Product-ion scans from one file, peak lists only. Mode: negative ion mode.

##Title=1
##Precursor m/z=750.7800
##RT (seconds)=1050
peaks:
96.970: 14
176.936: 13
198.919: 10
216.929: 40
402.809: 12
420.823: 41
438.835: 20
456.848: 100
464.958: 10
517.239: 10

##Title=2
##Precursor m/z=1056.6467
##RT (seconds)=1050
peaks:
588.602: 93
624.758: 90
704.644: 93
726.686: 96
848.064: 90
991.384: 100

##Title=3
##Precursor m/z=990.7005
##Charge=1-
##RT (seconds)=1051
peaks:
96.970: 59
151.080: 42
222.134: 46
544.756: 99
598.788: 100

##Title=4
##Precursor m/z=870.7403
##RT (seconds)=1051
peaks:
94.898: 50
96.970: 100
202.938: 51
385.981: 56
405.802: 54
442.809: 73
460.823: 75
478.829: 77
558.792: 65
576.802: 96

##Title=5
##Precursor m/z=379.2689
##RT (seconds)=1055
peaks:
96.030: 85
123.850: 82
139.008: 91
145.955: 76
206.801: 100
211.036: 85

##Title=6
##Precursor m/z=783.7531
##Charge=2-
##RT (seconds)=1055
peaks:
176.935: 100
216.929: 70
352.810: 89
481.813: 84
638.015: 83
809.232: 83
914.991: 92
1141.863: 90
1281.904: 98
1379.001: 96

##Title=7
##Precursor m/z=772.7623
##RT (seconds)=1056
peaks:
96.970: 42
176.936: 11
194.946: 15
424.797: 51
442.807: 100
460.819: 86
478.830: 62
522.771: 14
558.797: 19
576.806: 36

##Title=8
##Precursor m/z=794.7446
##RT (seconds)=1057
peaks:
96.970: 62
144.995: 15
216.929: 18
464.790: 35
500.804: 22
526.744: 100
544.754: 86
562.766: 83
580.777: 34
598.791: 20

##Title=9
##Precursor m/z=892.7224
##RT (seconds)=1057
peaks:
96.970: 29
229.131: 19
232.116: 18
335.138: 19
526.751: 25
542.000: 22
544.753: 77
580.779: 28
598.787: 100
818.555: 26

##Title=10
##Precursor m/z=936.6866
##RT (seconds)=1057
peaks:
114.054: 23
294.345: 27
340.022: 29
385.388: 25
396.441: 25
650.671: 31
668.682: 38
686.699: 100
704.716: 44
722.705: 28

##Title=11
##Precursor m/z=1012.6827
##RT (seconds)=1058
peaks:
96.970: 64
199.958: 48
409.019: 62
718.750: 100

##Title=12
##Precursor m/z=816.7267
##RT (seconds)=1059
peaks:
60.011: 20
78.958: 21
96.969: 35
156.072: 29
261.773: 30
566.739: 100
584.750: 92
602.755: 33

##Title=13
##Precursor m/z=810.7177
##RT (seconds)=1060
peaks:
426.609: 17
560.732: 40
578.737: 35
596.750: 100
614.764: 64
675.101: 21

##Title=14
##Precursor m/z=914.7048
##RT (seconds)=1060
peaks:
69.006: 25
96.970: 41
132.994: 27
162.969: 31
171.874: 30
393.442: 29
566.741: 100
584.751: 64
702.623: 30

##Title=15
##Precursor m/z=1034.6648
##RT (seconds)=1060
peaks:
77.057: 56
109.864: 62
467.328: 75
686.706: 100

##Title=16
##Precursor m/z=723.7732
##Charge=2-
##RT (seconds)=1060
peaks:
127.383: 16
176.936: 79
194.947: 100
216.929: 28
218.647: 21
435.373: 21
806.654: 27
860.702: 29

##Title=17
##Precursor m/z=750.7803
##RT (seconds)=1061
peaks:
194.947: 15
216.929: 16
248.864: 10
340.862: 11
366.828: 10
420.827: 50
438.835: 38
456.845: 100
534.890: 11
710.391: 13

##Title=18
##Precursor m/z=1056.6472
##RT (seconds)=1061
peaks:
105.849: 73
149.816: 84
174.165: 79
227.047: 72
264.711: 88
278.043: 71
431.068: 75
690.667: 100
726.721: 78

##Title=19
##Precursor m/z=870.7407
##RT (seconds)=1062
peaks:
96.970: 77
176.937: 59
186.137: 50
194.947: 77
206.904: 43
442.807: 100
460.821: 74
576.808: 60

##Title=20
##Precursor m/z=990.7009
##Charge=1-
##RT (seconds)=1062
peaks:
556.630: 57
598.788: 100
696.758: 61
792.517: 57
802.540: 60
953.839: 55
966.424: 58

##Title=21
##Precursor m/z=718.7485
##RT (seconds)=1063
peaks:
116.941: 100
222.772: 83
283.756: 82
548.729: 82
560.131: 79

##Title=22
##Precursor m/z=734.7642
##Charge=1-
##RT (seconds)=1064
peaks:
72.914: 13
96.970: 100
176.937: 28
194.947: 23
198.919: 15
301.112: 15
454.490: 16
460.998: 17
512.392: 20

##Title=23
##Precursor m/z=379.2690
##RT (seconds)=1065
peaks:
51.953: 80
71.076: 85
106.018: 100
285.130: 97

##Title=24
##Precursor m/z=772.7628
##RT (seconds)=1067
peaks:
96.970: 57
194.947: 15
216.928: 13
424.796: 43
442.808: 100
460.818: 75
478.830: 63
522.779: 10
540.785: 12
558.801: 13

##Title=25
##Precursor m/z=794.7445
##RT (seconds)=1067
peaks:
78.959: 18
96.970: 60
176.937: 39
198.918: 22
216.929: 15
464.788: 43
526.747: 75
544.757: 100
562.769: 64
580.775: 19

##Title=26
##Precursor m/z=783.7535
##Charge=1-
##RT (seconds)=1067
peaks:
78.959: 28
96.969: 100
109.053: 28
169.089: 23
175.954: 27
194.947: 44
198.918: 27
216.928: 38
500.965: 26

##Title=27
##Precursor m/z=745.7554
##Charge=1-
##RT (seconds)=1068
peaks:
55.980: 13
96.970: 100
114.927: 13
121.958: 16
176.936: 20
194.947: 16
198.918: 34
200.231: 13
216.929: 15
615.410: 15

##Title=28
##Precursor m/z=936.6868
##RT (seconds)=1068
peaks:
239.222: 62
251.149: 61
256.005: 59
410.343: 78
650.680: 100
668.684: 81
685.877: 67
686.694: 91
704.712: 67

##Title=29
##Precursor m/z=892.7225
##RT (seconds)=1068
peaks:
96.970: 85
112.895: 17
194.946: 27
384.364: 20
482.797: 23
526.744: 38
544.755: 69
562.764: 32
580.777: 74
598.786: 100

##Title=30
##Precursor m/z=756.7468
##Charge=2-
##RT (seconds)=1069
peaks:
120.304: 65
137.488: 73
147.790: 80
174.949: 62
198.918: 100
302.153: 69
305.076: 71
323.332: 63
517.619: 75
1354.465: 96

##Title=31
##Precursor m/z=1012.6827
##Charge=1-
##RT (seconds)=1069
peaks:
96.970: 100
102.142: 70
216.927: 81
267.889: 69
359.032: 75
718.746: 98

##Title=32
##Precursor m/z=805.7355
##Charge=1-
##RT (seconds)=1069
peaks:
78.959: 34
91.097: 16
96.970: 100
170.801: 16
198.917: 24
216.154: 19
216.929: 38
217.832: 16
269.776: 17
537.239: 21

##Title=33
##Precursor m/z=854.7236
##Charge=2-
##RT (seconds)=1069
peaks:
176.936: 33
194.947: 40
198.918: 50
216.929: 100
542.002: 37
666.633: 33
700.574: 32
702.687: 34
865.391: 34
1065.107: 36

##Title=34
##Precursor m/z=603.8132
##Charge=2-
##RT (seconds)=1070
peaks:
96.970: 89
161.607: 15
176.937: 59
194.946: 100
216.929: 29
578.714: 15
584.747: 22
620.764: 25
718.754: 27
1132.158: 16

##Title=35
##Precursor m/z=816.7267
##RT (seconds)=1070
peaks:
77.891: 19
78.959: 34
96.970: 85
198.920: 38
464.785: 24
548.735: 25
566.739: 100
584.747: 100
602.762: 29
605.625: 20

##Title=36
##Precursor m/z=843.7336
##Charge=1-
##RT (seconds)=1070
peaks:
74.949: 24
78.959: 28
96.970: 100
169.195: 26
176.937: 36
194.947: 29
198.918: 30
216.930: 30
326.919: 26
626.437: 28

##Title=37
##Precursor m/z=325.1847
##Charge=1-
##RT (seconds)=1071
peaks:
55.904: 1
66.321: 1
71.176: 1
91.317: 7
94.500: 1
183.012: 2
325.184: 100

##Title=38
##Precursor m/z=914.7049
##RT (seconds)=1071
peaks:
96.970: 100
176.936: 18
198.918: 22
216.930: 30
566.736: 57
584.747: 21
602.762: 16
682.726: 19
799.729: 19
872.375: 18

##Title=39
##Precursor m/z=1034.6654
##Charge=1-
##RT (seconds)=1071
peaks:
73.011: 66
78.959: 60
96.969: 84
198.919: 69
204.922: 66
216.931: 75
230.843: 68
359.396: 79
948.121: 100
1026.977: 77

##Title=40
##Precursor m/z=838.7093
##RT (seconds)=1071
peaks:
87.879: 95
96.969: 87
122.026: 83
126.884: 94
153.883: 84
224.933: 82
260.151: 100

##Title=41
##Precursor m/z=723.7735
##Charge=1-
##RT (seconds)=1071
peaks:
78.959: 15
96.970: 100
176.936: 52
194.947: 66
198.916: 11
206.828: 12
361.974: 11
385.841: 13
394.969: 12
594.473: 13

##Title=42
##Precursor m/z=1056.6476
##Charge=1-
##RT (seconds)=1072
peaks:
78.959: 74
96.970: 100
105.122: 58
371.057: 68
539.266: 60
652.614: 66
690.665: 99

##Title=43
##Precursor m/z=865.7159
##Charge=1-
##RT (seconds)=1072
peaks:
66.896: 16
96.970: 100
198.919: 39
216.928: 21

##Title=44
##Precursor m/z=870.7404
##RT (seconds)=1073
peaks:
68.021: 37
96.969: 100
169.184: 48
194.948: 71
311.834: 46
408.370: 48
442.802: 55
460.819: 70
576.811: 81
698.244: 48

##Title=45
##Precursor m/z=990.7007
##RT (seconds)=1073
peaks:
96.969: 43
216.927: 17
398.326: 20
414.226: 19
464.795: 23
479.312: 18
537.760: 18
544.754: 24
598.789: 100
810.119: 23

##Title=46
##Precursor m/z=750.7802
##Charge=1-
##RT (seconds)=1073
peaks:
76.058: 13
80.994: 11
96.970: 18
202.957: 13
318.876: 15
438.836: 27
456.848: 100
493.753: 13
546.999: 14
604.468: 14

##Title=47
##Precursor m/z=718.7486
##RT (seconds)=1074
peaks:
96.970: 100
198.918: 75
327.136: 72
327.953: 62
580.797: 77

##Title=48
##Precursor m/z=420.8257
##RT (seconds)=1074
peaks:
109.056: 81
127.037: 100
139.159: 92
163.936: 91
236.809: 90
310.974: 99
336.960: 97

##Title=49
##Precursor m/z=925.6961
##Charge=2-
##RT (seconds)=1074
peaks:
166.785: 42
197.790: 48
198.918: 100
227.330: 52
235.325: 48
249.187: 51
251.958: 55
291.344: 52
617.719: 80
1210.794: 85

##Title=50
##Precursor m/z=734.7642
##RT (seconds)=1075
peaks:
56.905: 5
78.959: 16
96.970: 100
176.936: 28
194.947: 31
198.918: 10
216.928: 29
447.323: 7

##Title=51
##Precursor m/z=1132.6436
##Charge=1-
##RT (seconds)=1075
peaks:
96.969: 100
148.770: 46
668.682: 81
1040.499: 61

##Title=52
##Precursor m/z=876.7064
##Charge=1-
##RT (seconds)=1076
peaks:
78.959: 17
96.970: 100
198.918: 16
223.806: 16
456.462: 14
604.020: 17

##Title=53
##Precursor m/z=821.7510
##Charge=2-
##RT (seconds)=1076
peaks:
176.936: 61
194.947: 100
198.917: 19
434.725: 14
664.267: 16
762.722: 20
847.050: 22
860.690: 52
958.669: 54
1627.213: 30

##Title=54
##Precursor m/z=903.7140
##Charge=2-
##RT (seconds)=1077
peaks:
176.936: 98
198.918: 89
216.928: 100
609.781: 99
622.749: 85
631.745: 81
649.759: 78
654.394: 63
715.344: 70
1050.562: 78

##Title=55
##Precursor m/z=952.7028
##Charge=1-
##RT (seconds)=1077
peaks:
78.959: 34
96.970: 100
194.947: 26
216.929: 75
673.526: 21

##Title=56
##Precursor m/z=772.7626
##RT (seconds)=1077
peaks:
96.970: 70
176.936: 43
194.947: 66
216.929: 22
424.797: 19
442.806: 100
460.819: 69
478.828: 69
558.798: 17
668.947: 14

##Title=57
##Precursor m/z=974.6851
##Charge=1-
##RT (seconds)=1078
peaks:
96.970: 100
174.984: 25
216.928: 36
219.828: 26
424.901: 26
526.249: 28
541.763: 30
740.827: 26
745.069: 26
892.123: 28

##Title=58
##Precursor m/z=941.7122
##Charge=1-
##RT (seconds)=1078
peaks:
78.959: 27
86.958: 17
90.867: 15
96.920: 16
96.970: 100
131.174: 16
133.941: 16
176.936: 26
216.929: 36
453.445: 19

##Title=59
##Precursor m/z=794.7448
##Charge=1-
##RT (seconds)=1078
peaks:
78.959: 22
96.970: 100
176.936: 21
194.947: 16
216.928: 46
464.790: 23
526.746: 63
544.756: 70
562.767: 44
580.778: 44

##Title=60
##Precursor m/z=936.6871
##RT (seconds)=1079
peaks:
96.969: 100
198.918: 22
205.094: 15
593.566: 17
650.678: 58
668.681: 20
686.695: 53
704.708: 24
718.634: 18
928.322: 18

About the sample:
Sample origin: Homo sapiens
Mass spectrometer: Thermo Q Exactive Orbitrap
Study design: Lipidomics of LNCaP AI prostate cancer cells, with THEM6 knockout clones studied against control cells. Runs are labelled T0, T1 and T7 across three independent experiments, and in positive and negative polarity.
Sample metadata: strain: LNCaP AI; material: LNCaP AI cells; method: negative polarity, reversed-phase C18; extract: butanol-methanol (1:1); chromatography: Reversed phase; Acquity CSH C18 (100 x 2.1mm, 1.7um)
Project: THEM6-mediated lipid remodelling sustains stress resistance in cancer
